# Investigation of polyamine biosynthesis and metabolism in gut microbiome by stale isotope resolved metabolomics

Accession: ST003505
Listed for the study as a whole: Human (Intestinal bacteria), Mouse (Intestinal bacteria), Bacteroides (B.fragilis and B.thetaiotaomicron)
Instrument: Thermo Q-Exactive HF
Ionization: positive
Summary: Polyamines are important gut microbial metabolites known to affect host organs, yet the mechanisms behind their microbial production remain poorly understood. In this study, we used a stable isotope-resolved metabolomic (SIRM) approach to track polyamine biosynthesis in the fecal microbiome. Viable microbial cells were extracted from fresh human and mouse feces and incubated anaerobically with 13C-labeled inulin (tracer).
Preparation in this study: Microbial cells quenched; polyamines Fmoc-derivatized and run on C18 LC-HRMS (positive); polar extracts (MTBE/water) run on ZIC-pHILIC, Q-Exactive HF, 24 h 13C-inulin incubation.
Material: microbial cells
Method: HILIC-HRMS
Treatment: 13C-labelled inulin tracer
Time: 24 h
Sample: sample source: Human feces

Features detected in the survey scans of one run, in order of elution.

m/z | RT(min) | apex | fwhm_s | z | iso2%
101.0601 | 20.08 | 7.9e5 | 5 | 1 | -
155.0677 | 20.08 | 7.3e5 | 14 | - | -
89.1078 | 20.08 | 6.9e5 | 4 | - | -
88.0762 | 20.08 | 4.5e5 | 12 | - | -
136.0732 | 20.08 | 2.4e5 | 19 | - | -
119.1067 | 20.08 | 1.9e5 | 3 | - | -
141.0884 | 20.08 | 1.8e5 | 12 | - | -
144.0654 | 20.08 | 1.5e5 | 8 | - | -
113.0575 | 20.08 | 1.4e5 | 5 | - | -
64.0165 | 20.08 | 1.7e6 | 4 | - | -
380.8740 | 20.08 | 9.7e5 | 13 | - | -
632.8467 | 20.08 | 5.1e5 | 15 | 1 | -
570.8465 | 20.08 | 4.7e5 | 14 | - | -
128.9488 | 20.08 | 4.3e5 | 11 | - | -
552.8099 | 20.08 | 2.2e5 | 12 | - | -
610.8649 | 20.08 | 1.9e5 | 14 | - | -
275.9134 | 20.08 | 1.7e5 | 15 | - | -
528.8558 | 20.08 | 1.4e5 | 7 | - | -
654.8286 | 20.09 | 3.5e5 | 12 | 1 | -
128.9919 | 20.09 | 1.9e5 | 20 | - | -
590.8556 | 20.09 | 1.7e5 | 7 | - | -
685.8289 | 20.09 | 1.5e5 | 11 | - | -
106.9718 | 20.11 | 4.3e5 | 5 | - | -
101.0600 | 20.13 | 3.8e5 | 3 | - | -
136.0214 | 20.13 | 9.0e5 | 4 | - | -
60.0452 | 20.13 | 3.9e5 | 1 | - | -
128.9490 | 20.14 | 2.9e5 | 10 | - | -
80.0501 | 20.16 | 1.3e6 | 2 | - | -
101.0600 | 20.16 | 4.0e5 | 3 | - | -
74.0971 | 20.17 | 1.8e6 | 6 | - | -
128.9491 | 20.18 | 2.9e5 | 7 | - | -
128.9491 | 20.18 | 1.7e5 | 5 | - | -
73.0655 | 20.20 | 1.3e6 | 2 | - | -
106.9718 | 20.21 | 2.6e5 | 1 | - | -
137.0595 | 20.22 | 1.7e5 | 4 | - | -
72.0815 | 20.24 | 9.3e5 | 17 | 1 | -
89.1078 | 20.24 | 7.8e5 | 4 | - | -
74.0972 | 20.25 | 1.6e6 | 2 | - | -
62.9825 | 20.28 | 1.9e6 | 3 | - | -
73.0655 | 20.28 | 1.9e6 | 5 | - | -
60.0452 | 20.28 | 6.4e5 | 5 | - | -
88.0762 | 20.28 | 3.2e5 | 2 | - | -
74.0971 | 20.30 | 2.0e6 | 1 | - | -
89.1078 | 20.30 | 7.6e5 | 4 | - | -
62.9825 | 20.32 | 9.3e5 | 2 | - | -
101.0601 | 20.32 | 6.6e5 | 4 | - | -
102.1248 | 20.32 | 1.5e5 | 10 | - | -
136.0215 | 20.33 | 1.7e6 | 9 | - | -
139.1116 | 20.33 | 8.5e5 | 31 | - | -
149.9774 | 20.33 | 4.6e5 | 30 | - | -
145.1222 | 20.33 | 4.2e5 | 15 | 1 | -
150.0266 | 20.33 | 4.2e5 | 6 | - | -
372.1005 | 20.33 | 3.1e5 | 4 | - | -
159.0651 | 20.33 | 2.8e5 | 29 | 1 | -
144.0654 | 20.33 | 2.1e5 | 5 | - | -
149.0447 | 20.33 | 2.0e5 | 2 | - | -
137.0596 | 20.33 | 2.0e5 | 7 | - | -
136.0215 | 20.34 | 1.0e6 | 1 | - | -
89.1078 | 20.35 | 6.9e5 | 2 | - | -
101.0601 | 20.35 | 5.3e5 | 2 | - | -
136.0215 | 20.37 | 9.6e5 | 2 | - | -
101.0601 | 20.39 | 3.6e5 | 2 | - | -
136.0215 | 20.41 | 1.1e6 | 4 | - | -
144.9273 | 20.41 | 5.7e5 | 10 | - | -
73.0655 | 20.42 | 1.9e6 | 7 | - | -
80.0501 | 20.42 | 1.9e6 | 19 | - | -
60.0452 | 20.42 | 6.8e5 | 5 | - | -
89.1078 | 20.42 | 6.8e5 | 9 | - | -
101.0601 | 20.42 | 6.0e5 | 6 | - | -
88.0762 | 20.42 | 3.6e5 | 13 | - | -
104.0709 | 20.42 | 3.2e5 | 6 | - | -
122.0813 | 20.42 | 2.2e5 | 19 | - | -
123.0404 | 20.42 | 1.3e5 | 9 | - | -
146.1651 | 20.43 | 1.6e6 | 24 | - | -
239.1386 | 20.43 | 1.5e5 | 22 | 1 | -
136.0215 | 20.48 | 9.4e5 | 2 | - | -
104.0709 | 20.48 | 3.0e5 | 3 | - | -
78.9563 | 20.49 | 3.4e5 | 7 | - | -
102.1245 | 20.49 | 1.6e5 | 5 | - | -
136.0215 | 20.51 | 8.7e5 | 2 | - | -
101.0601 | 20.52 | 5.7e5 | 3 | - | -
78.9563 | 20.52 | 2.6e5 | 2 | - | -
74.0607 | 20.55 | 2.1e6 | 3 | - | -
73.0655 | 20.55 | 1.7e6 | 1 | - | -
136.0215 | 20.55 | 1.1e6 | 6 | - | -
89.1078 | 20.55 | 5.3e5 | 2 | - | -
101.0601 | 20.57 | 3.6e5 | 4 | - | -
60.0452 | 20.58 | 8.2e5 | 4 | - | -
80.0501 | 20.59 | 2.0e6 | 7 | - | -
73.0655 | 20.59 | 2.0e6 | 3 | - | -
72.0815 | 20.59 | 7.2e5 | 2 | - | -
89.1078 | 20.59 | 6.6e5 | 2 | - | -
101.0601 | 20.59 | 6.5e5 | 1 | - | -
88.0762 | 20.59 | 4.4e5 | 5 | - | -
78.9563 | 20.59 | 4.3e5 | 3 | - | -
104.0709 | 20.59 | 3.1e5 | 10 | - | -
96.9281 | 20.59 | 2.1e5 | 4 | - | -
73.0655 | 20.62 | 1.6e6 | 4 | - | -
89.1078 | 20.62 | 6.4e5 | 3 | - | -
101.0601 | 20.62 | 5.3e5 | 2 | - | -
136.0215 | 20.66 | 9.2e5 | 4 | - | -
72.0815 | 20.66 | 7.1e5 | 3 | - | -
60.0452 | 20.66 | 6.9e5 | 6 | - | -
101.0601 | 20.66 | 6.3e5 | 2 | - | -
78.9563 | 20.66 | 3.6e5 | 4 | - | -
96.9281 | 20.71 | 4.5e5 | 6 | - | -
136.0214 | 20.71 | 1.2e6 | 1 | - | -
60.0452 | 20.71 | 9.4e5 | 2 | - | -
145.1222 | 20.71 | 3.7e5 | 30 | - | -
143.1065 | 20.71 | 2.9e5 | 15 | 1 | -
133.0859 | 20.72 | 1.6e6 | 13 | 1 | -
72.0815 | 20.72 | 9.2e5 | 4 | - | -
160.9012 | 20.72 | 9.2e5 | 19 | - | -
89.1078 | 20.72 | 8.3e5 | 6 | - | -
101.0601 | 20.72 | 7.4e5 | 3 | - | -
88.0762 | 20.72 | 4.8e5 | 7 | 1 | -
78.9563 | 20.72 | 4.8e5 | 2 | - | -
115.0948 | 20.72 | 3.2e5 | 9 | - | -
104.0709 | 20.72 | 3.2e5 | 3 | - | -
79.0218 | 20.72 | 2.9e5 | 7 | - | -
232.8415 | 20.72 | 2.5e5 | 11 | - | -
276.8313 | 20.72 | 1.8e5 | 12 | - | -
138.9193 | 20.72 | 1.7e5 | 6 | - | -
216.8676 | 20.72 | 1.5e5 | 19 | - | -
314.7870 | 20.72 | 1.5e5 | 12 | - | -
144.0654 | 20.72 | 1.4e5 | 38 | - | -
317.1146 | 20.72 | 1.3e5 | 14 | 1 | -
81.0534 | 20.72 | 1.3e5 | 3 | - | -
80.0501 | 20.75 | 1.1e6 | 2 | - | -
73.0655 | 20.77 | 1.6e6 | 3 | - | -
250.0507 | 20.77 | 9.2e5 | 28 | - | -
78.9563 | 20.77 | 3.1e5 | 6 | - | -
89.1078 | 20.78 | 6.0e5 | 2 | - | -
89.1078 | 20.80 | 7.0e5 | 7 | - | -
60.0452 | 20.80 | 6.3e5 | 5 | - | -
72.0815 | 20.80 | 6.3e5 | 2 | - | -
101.0601 | 20.85 | 5.9e5 | 10 | - | -
316.0879 | 20.87 | 1.6e5 | 38 | - | -
72.0815 | 20.89 | 7.1e5 | 7 | - | -
60.0452 | 20.89 | 6.1e5 | 2 | 1 | -
60.0452 | 20.91 | 7.3e5 | 3 | - | -
101.0601 | 20.91 | 5.9e5 | 5 | - | -
72.0815 | 20.94 | 6.7e5 | 2 | 1 | -
136.0215 | 20.96 | 1.6e6 | 16 | - | -
145.1222 | 20.96 | 3.9e5 | 7 | - | -
143.1066 | 20.96 | 3.1e5 | 17 | - | -
89.1078 | 20.97 | 6.1e5 | 7 | - | -
60.0452 | 20.97 | 6.1e5 | 5 | - | -
87.0446 | 20.97 | 1.7e5 | 13 | - | -
73.0655 | 20.98 | 1.8e6 | 3 | - | -
136.0215 | 20.99 | 1.4e6 | 2 | - | -
72.0815 | 20.99 | 5.7e5 | 3 | - | -
194.0845 | 20.99 | 2.8e5 | 8 | - | -
144.9274 | 20.99 | 1.7e5 | 5 | - | -
373.0970 | 20.99 | 1.6e5 | 6 | - | -
74.0607 | 21.01 | 2.1e6 | 4 | - | -
74.0971 | 21.01 | 2.0e6 | 4 | - | -
101.0601 | 21.01 | 5.2e5 | 2 | - | -
60.0452 | 21.01 | 5.1e5 | 1 | - | -
88.0762 | 21.01 | 3.0e5 | 1 | - | -
141.0508 | 21.61 | 2.0e5 | 3 | - | -
212.0950 | 21.66 | 8.5e5 | 5 | 1 | 1
